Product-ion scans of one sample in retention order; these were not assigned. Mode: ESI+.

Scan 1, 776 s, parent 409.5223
strong (>30%): 391.287 285.141 284.130 267.167 365.226 307.166 392.281
medium (5-30%): 321.210 223.079 265.087 283.093 249.129 201.099 286.146 209.103 227.128 225.157 239.176 373.260 366.296 195.095 266.185 351.268 289.250 173.035 295.164 268.098 207.101 247.126 325.145 199.107 335.153 229.105 228.194 213.074 251.148

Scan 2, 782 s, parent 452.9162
strong (>30%): 312.389 411.198 309.117 325.185 413.198
medium (5-30%): 295.091 432.241 310.344 433.160 410.223 433.794 433.517 449.811 434.296 432.726 172.193 311.193 449.222 431.860
weak (<5%): 450.212 434.036 430.889 323.167 337.127 184.201 434.789 339.135 383.261 281.307 451.167 225.085 432.466 437.485 449.446 279.149 410.390

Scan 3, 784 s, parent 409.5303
strong (>30%): 391.245 284.124 365.271 267.167 285.141
medium (5-30%): 325.189 283.127 229.202 225.067 393.346 307.136 241.083 185.063 213.094 214.238 258.074 145.102 392.376 187.075 293.206 390.210 354.242 239.202 269.068 266.129 211.117 373.308 286.054 243.014 321.241 324.111 339.179 265.127 253.133 380.400 268.107

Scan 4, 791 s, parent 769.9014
strong (>30%): 395.284 750.395 752.436 751.349
medium (5-30%): 735.398 749.389 513.328 721.245 655.406 706.463 396.234 753.455 731.362 732.514 309.294 489.344 723.439 733.278 487.386 738.514 515.279 597.380 722.968 727.263 408.280 724.291 605.438 657.105 625.226 495.255 595.484 722.122 629.345 725.374 685.284 514.315

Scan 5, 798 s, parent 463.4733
strong (>30%): 355.181 445.277
medium (5-30%): 446.279 447.307 356.155 444.329 443.252 357.217 255.071 356.316 427.251
weak (<5%): 381.271 349.149 413.350 305.130 329.127 321.049 186.235 166.048 307.229 441.494 418.218 331.147 343.178 399.272 434.067 303.369 390.241 350.123 420.271 424.267 184.204 421.128 377.171 437.115 317.241

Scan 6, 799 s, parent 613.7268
strong (>30%): 331.149 457.313 595.270 594.348
medium (5-30%): 335.156 596.269 597.469 332.174 569.388 596.463 415.226 555.214 317.132 387.153 572.117 526.835 577.398 576.241 580.235 597.229 595.547 554.404 365.191 473.343 594.046 397.211 556.341 327.038 289.147 575.303 509.528 497.158 314.093 376.338 591.209 582.179

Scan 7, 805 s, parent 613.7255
strong (>30%): 331.098 307.280 596.283 305.243
medium (5-30%): 594.602 457.303 597.297 595.329 314.136 567.114 356.134 473.359 335.130 595.083 571.220 403.130 308.272 400.772 332.132 283.239 577.515 578.070 579.181 578.345 434.187 535.298 441.289 287.070 306.152 254.295 603.960 475.360 469.321 411.323 318.147 565.425

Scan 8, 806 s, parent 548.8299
strong (>30%): 532.456 292.239 294.248 300.269 533.257 530.412 309.292
medium (5-30%): 393.117 334.241 356.292 398.426 318.235 530.062 471.271 293.093 283.188 504.277 475.295 531.187 531.586 343.248 264.171 295.326 529.054 296.262 497.867 527.318 465.278 539.022 282.305 485.313 521.122 256.246 282.122 511.191 293.321

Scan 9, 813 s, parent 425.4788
strong (>30%): 407.281 408.245
medium (5-30%): 283.094 301.137 255.134 379.266 397.334 406.320 409.371 282.111 245.141 355.168 337.177 299.083 381.280 284.121 302.234 271.083 315.103 265.117 391.327 197.161 239.147 285.168 380.201 339.193 227.128 383.293 244.232 228.948 281.124 363.265 291.097 338.280 313.226 406.838

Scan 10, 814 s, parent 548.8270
strong (>30%): 294.266
medium (5-30%): 300.261 532.486 282.269
weak (<5%): 514.458 533.217 292.231 545.326 264.276 270.251 393.091 529.342 295.203 276.289 531.458 343.127

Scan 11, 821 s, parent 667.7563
strong (>30%): 509.358 510.334
medium (5-30%): 649.387 650.629 511.387
weak (<5%): 527.386 387.231 651.432 369.172 651.696 526.331 633.494

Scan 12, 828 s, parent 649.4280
strong (>30%): 509.346 510.350 613.345
medium (5-30%): 441.297 527.381 647.322 614.331 591.396 369.158 528.363
weak (<5%): 511.403 629.386 615.322 630.321 385.230 601.283 593.341 507.414 592.398 367.208 339.196 442.246 632.404 477.316 529.270 631.247 567.356 329.199 423.210 235.003 611.346 629.125 614.525 508.210 482.263 229.092

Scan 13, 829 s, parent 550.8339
strong (>30%): 294.273
medium (5-30%): 295.252 513.253 300.244 532.457 282.288 507.264 533.368 533.111 283.211 270.216 393.217
weak (<5%): 301.324 515.290 534.347 296.319 309.924 264.277 343.149 509.275 265.201 514.404 313.096 531.248 299.209 532.565 403.297 387.116 280.233 287.209 391.264 322.243 328.210 504.288 461.553 463.959

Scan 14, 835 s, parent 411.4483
strong (>30%): 287.149 285.160 269.163 341.170 393.277
medium (5-30%): 353.231 251.142 286.168 191.070 323.222 271.092 231.068 173.086 267.117 161.066 245.150 288.095 201.108 327.156 309.174 227.082 259.170 159.107 213.188 205.115 189.171 241.198 395.190 217.084 139.059 284.121 394.354 211.074 295.263 243.067 175.063

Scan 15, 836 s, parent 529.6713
strong (>30%): 271.308 272.254 270.288
medium (5-30%): 301.271 510.557 302.270 300.335 273.209 284.277 283.265
weak (<5%): 511.488 282.218 411.334 492.474 483.266 512.388 273.344 485.240 471.330 349.146 524.264 492.902 487.387 470.393 417.225 454.138 303.253 500.324 413.253 279.971 514.416 493.398 438.396 315.080 253.200 513.301

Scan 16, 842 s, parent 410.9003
strong (>30%): 285.140 339.198
medium (5-30%): 283.157 286.137 353.292 243.095 189.033 284.149 391.254 217.115 325.112 340.176 287.148 297.144 269.213 311.136 267.091 393.252 203.046 133.089
weak (<5%): 321.067 257.117 215.086 229.138 175.160 161.151 191.097 282.083 335.148 159.051 312.180 173.093 241.125 233.205 193.103 189.233

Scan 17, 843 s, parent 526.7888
strong (>30%): 270.269
medium (5-30%): 300.256 271.264 508.485 282.277
weak (<5%): 509.517 490.498 301.263 509.157 283.196 272.173 297.144 481.113 480.366 381.084

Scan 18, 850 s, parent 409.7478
strong (>30%): 285.145 339.197
medium (5-30%): 391.215 283.124 284.151 286.167 269.201 267.140 311.212 189.043 392.304 217.152 393.264 229.099 175.150 257.199 340.136 325.122 268.079 173.110 137.030 323.087 363.191 133.103 215.099 145.146 225.113 213.030 287.160 171.023 231.194 309.114 253.154 239.174 271.105 376.150

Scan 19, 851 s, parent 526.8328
strong (>30%): 270.292
medium (5-30%): 300.309 271.299 508.514 282.301
weak (<5%): 301.260 509.278 327.162 283.307 243.056 482.155 484.088 525.037 490.449 483.124 428.101 508.123 481.328 272.286 523.640 343.186 502.929 491.564 393.307

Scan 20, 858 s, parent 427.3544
strong (>30%): 381.311 409.304 407.269 309.256 301.124 299.151
medium (5-30%): 283.116 382.230 408.270 380.203 205.062 187.075 315.154 327.178 244.275 231.184 287.178 302.109 286.289 245.056 271.225 352.171 410.151 259.151 355.149 215.170 300.048 209.064 399.286 267.164 391.262 197.102 135.097 307.269 367.168 263.072

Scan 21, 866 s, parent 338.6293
strong (>30%): 321.293 303.270
medium (5-30%): 322.316 304.298 163.188 191.144 135.125 149.093 233.160 121.099 111.099 282.326 219.150 268.252 137.065 226.251 167.159 142.151 125.115 247.230 177.146
weak (<5%): 123.106 235.166 128.125 212.144 184.214 240.224 114.069 205.054 207.069 139.012 265.136 254.218 181.073 198.070 164.992

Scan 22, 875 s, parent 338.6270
strong (>30%): 303.260 321.298
medium (5-30%): 322.247 177.207 319.241 304.298 254.135 222.004 149.146 123.116 198.059 191.122 163.158 237.199 255.199 111.147 167.112 233.290 121.076 239.053 240.192 125.118 173.059 226.068 170.087 151.085 318.710 171.022 320.227 251.227 290.834
weak (<5%): 243.197 139.116 186.223 153.091 252.834

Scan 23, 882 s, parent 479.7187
strong (>30%): 197.066
medium (5-30%): 461.329 463.306 197.971 462.297 439.303 462.073 269.193 470.290 239.101 434.264 355.143 373.334 313.303
weak (<5%): 445.523 420.428 225.116 198.222 321.082 328.147 402.418 309.178 364.115 354.085 324.300 285.147 399.210 422.272 398.147 312.053 416.053 442.370 283.146 445.084 234.178 351.084

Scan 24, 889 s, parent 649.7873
strong (>30%): 509.377 510.365
medium (5-30%): 369.178 371.205 491.315 511.363
weak (<5%): 370.201 508.432 632.324 613.543 615.363 631.248 393.201 311.157 507.287 329.160 490.293 313.139 578.545 577.313 614.386 492.388 443.270 229.069 630.398 314.161 631.464 588.395 441.163 603.299 372.229

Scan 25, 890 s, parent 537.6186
strong (>30%): 255.112
medium (5-30%): 197.082 256.147 213.083
weak (<5%): 491.410 491.211 257.084 492.424 253.139 517.316 349.096 518.178 259.866

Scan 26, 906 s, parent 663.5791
strong (>30%): 509.353 607.304 510.393 383.168 549.218 551.271 490.324
medium (5-30%): 336.095 508.435 552.274 381.197 489.319 543.414 283.308 382.190 449.141 646.465 436.252 645.328 627.367 644.383 481.156 496.154 608.438 511.244 550.293 495.141 284.116 303.220 401.309 495.382 573.537 443.277 406.371 661.442 326.772

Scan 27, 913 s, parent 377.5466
strong (>30%): 293.167 251.158
medium (5-30%): 307.222 253.164 294.183 283.162 183.113 297.191 252.152 213.183 227.176 197.137 237.120 269.178 265.142 279.162 209.084 157.116 185.180 335.201 308.234
weak (<5%): 225.236 239.175 223.137 211.113 199.116 311.305 321.208 241.154 284.235 195.045 295.156 270.233 155.108 309.242 145.080

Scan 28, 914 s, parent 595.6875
strong (>30%): 313.159
medium (5-30%): 255.144 271.138 314.163
weak (<5%): 256.130 509.297 272.082 315.222 551.312 577.245 588.647 541.085

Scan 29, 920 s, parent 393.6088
strong (>30%): 173.090
medium (5-30%): 134.143 213.078 171.055 174.080 199.096 375.250 267.160 225.147 323.210 239.140 155.085 227.080 249.117 195.077 322.213
weak (<5%): 209.070 169.086 211.176 185.148 187.166 253.094 251.108 305.153 183.114 197.078 137.098 223.113 157.058 263.143 145.040 376.256 149.144 214.086 200.014 181.091

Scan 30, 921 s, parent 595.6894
strong (>30%): 313.155
medium (5-30%): 255.128 271.096 314.170 577.278
weak (<5%): 256.109 441.271 213.048 315.183 509.235 257.106 511.209 392.959 271.964 578.230 579.094 557.553 273.072 214.990 551.323 355.163 381.147

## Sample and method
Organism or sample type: Fungi
Instrument: amaZon X
Preparation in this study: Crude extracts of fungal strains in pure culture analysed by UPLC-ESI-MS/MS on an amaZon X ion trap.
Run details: method: UPLC-ESI-MS/MS, amaZon X; setting: root endosphere isolate; material: crude extract of pure fungal culture
Data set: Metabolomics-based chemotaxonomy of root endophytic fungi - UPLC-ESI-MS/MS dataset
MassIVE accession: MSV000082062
